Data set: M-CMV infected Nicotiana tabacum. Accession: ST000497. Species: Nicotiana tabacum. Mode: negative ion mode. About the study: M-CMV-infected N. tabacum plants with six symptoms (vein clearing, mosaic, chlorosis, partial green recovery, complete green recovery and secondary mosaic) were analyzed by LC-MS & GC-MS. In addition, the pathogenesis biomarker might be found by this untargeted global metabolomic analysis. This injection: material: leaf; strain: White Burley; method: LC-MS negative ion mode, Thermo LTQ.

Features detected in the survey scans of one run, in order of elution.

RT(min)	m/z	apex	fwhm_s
4.50	665.6	9.7e2	9
4.50	582.4	9.5e2	6
4.51	499.2	4.5e3	2
4.51	435.4	2.2e3	3
4.51	399.2	2.2e3	2
4.51	567.1	1.3e3	8
4.51	629.4	1.3e3	9
4.51	589.1	1.2e3	6
4.51	536.4	1.2e3	6
4.51	478.6	1.1e3	4
4.51	497.4	1.1e3	9
4.52	852.5	1.7e3	3
4.52	460.4	1.2e3	3
4.52	333.3	1.0e3	4
4.52	541.6	8.8e2	5
4.52	409.3	6.2e3	2
4.52	375.4	1.6e3	3
4.52	547.1	1.3e3	5
4.52	621.4	1.2e3	3
4.52	236.5	9.9e2	4
4.52	386.9	9.5e2	14
4.53	83.0	6.8e3	142
4.53	537.3	4.7e3	3
4.53	585.3	1.4e3	8
4.53	96.1	1.3e3	19
4.53	541.4	1.3e3	7
4.53	582.9	1.2e3	4
4.54	489.0	2.6e3	3
4.54	659.5	1.6e3	4
4.54	481.4	1.3e3	5
4.54	358.3	1.1e3	3
4.54	722.9	9.0e2	2
4.55	309.3	3.6e3	4
4.55	357.5	2.3e3	3
4.55	481.2	2.3e3	4
4.55	361.2	2.0e3	2
4.55	738.6	1.6e3	4
4.55	272.7	1.5e3	9
4.55	400.8	1.1e3	6
4.56	771.4	3.9e3	2
